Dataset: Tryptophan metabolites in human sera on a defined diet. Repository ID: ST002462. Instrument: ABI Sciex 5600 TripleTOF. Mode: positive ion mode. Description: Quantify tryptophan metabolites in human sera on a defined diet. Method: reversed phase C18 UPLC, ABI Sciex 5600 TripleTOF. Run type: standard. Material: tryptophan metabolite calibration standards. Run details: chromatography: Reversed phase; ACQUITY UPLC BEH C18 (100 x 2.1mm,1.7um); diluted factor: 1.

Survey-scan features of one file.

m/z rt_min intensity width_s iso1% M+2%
251.196 13.53 1.2e3 9 - -
228.223 13.53 5.9e2 11 - -
177.075 13.53 2.7e2 11 - -
270.312 13.57 1.5e3 16 24 -
275.195 13.57 1.1e3 14 - -
241.206 13.57 6.5e2 16 - -
223.195 13.65 6.3e2 12 - -
255.225 13.65 5.6e2 14 - -
207.198 13.65 4.1e2 16 - -
349.229 13.69 2.7e2 25 - -
284.329 13.72 6.5e2 14 - -
441.355 13.72 6.5e2 23 - -
173.097 13.72 6.4e2 18 - -
114.102 13.72 5.8e2 25 - -
313.181 13.72 2.5e2 23 - -
277.211 13.72 2.5e2 39 - -
327.119 13.76 1.3e3 11 - -
349.105 13.76 1.0e3 7 - -
243.163 13.76 4.6e2 23 - -
237.212 13.80 8.2e2 9 - -
261.170 13.84 6.8e2 21 - -
279.193 13.84 5.4e2 21 - -
319.265 13.84 4.8e2 14 - -
429.298 13.84 4.7e2 21 - -
297.279 13.84 4.2e2 14 - -
415.328 13.84 3.8e2 21 - -
301.181 13.84 3.6e2 16 - -
220.138 13.84 3.0e2 92 - -
489.425 13.84 2.9e2 23 - -
273.202 13.84 2.7e2 23 - -
413.320 13.88 4.6e3 23 - -
289.190 13.88 1.2e3 9 - -
261.162 13.88 5.2e2 30 - -
436.399 13.88 3.7e2 21 - -
204.162 13.95 1.3e3 11 - -
163.129 13.95 3.8e2 16 - -
265.210 13.95 3.2e2 21 - -
339.256 13.99 4.0e2 18 - -
299.197 13.99 2.8e2 14 - -
235.197 14.03 9.9e2 9 - -
293.245 14.11 5.1e2 14 - -
253.246 14.11 3.3e2 14 - -
313.186 14.15 2.6e2 30 - -
365.183 14.18 4.4e3 9 23 4
277.214 14.18 2.2e3 7 - -
269.242 14.18 1.1e3 9 - -
163.093 14.18 6.4e2 9 - -
161.114 14.18 5.7e2 11 - -
203.130 14.18 5.6e2 14 - -
371.149 14.18 4.7e2 14 - -
136.126 14.18 4.6e2 39 - -
349.228 14.18 3.4e2 85 - -
236.196 14.18 3.3e2 74 - -
335.262 14.18 3.2e2 18 - -
315.217 14.18 3.0e2 60 - -
313.275 14.26 8.0e2 14 - -
401.340 14.26 7.9e2 14 28 -
357.307 14.26 5.0e2 14 - -
445.373 14.26 4.1e2 18 - -
335.167 14.34 2.0e4 7 35 -
205.109 14.34 3.9e3 7 20 -
149.038 14.34 3.8e3 9 13 -
91.062 14.34 2.0e3 9 - -
351.144 14.34 1.7e3 11 - -
358.246 14.34 1.5e3 11 - -
321.280 14.34 3.1e2 28 - -
295.188 14.34 2.8e2 30 - -
317.247 14.34 2.7e2 14 - -
393.344 14.34 2.6e2 12 - -
219.200 14.38 1.8e3 12 - -
220.204 14.38 6.5e2 12 - -
291.266 14.41 8.1e2 11 - -
269.280 14.41 3.1e2 9 - -
301.178 14.49 5.3e3 9 24 -
284.330 14.49 1.9e3 16 - -
279.193 14.49 1.2e3 11 - -
55.045 14.49 6.5e2 9 - -
69.999 14.49 4.8e2 14 - -
84.003 14.49 3.2e2 21 - -
429.296 14.49 3.2e2 21 - -
413.320 14.57 6.4e3 11 28 -
391.335 14.57 2.7e3 11 30 -
108.090 14.57 1.0e3 11 - -
250.208 14.57 9.1e2 23 - -
80.056 14.57 8.3e2 14 - -
53.016 14.57 7.7e2 11 - -
261.169 14.57 7.4e2 21 - -
305.196 14.57 7.1e2 39 - -
239.118 14.57 3.8e2 44 - -
419.370 14.57 3.5e2 23 - -
136.075 14.57 2.9e2 23 - -
385.359 14.57 2.5e2 46 - -
384.372 14.61 4.4e2 14 - -
257.278 14.64 4.9e2 21 - -
219.199 14.80 1.3e3 9 - -
99.977 14.80 3.9e2 16 - -
251.155 14.80 2.7e2 21 - -
122.108 14.84 3.0e3 60 13 -
391.335 14.84 2.6e3 16 - -
124.099 14.84 1.2e3 62 - -
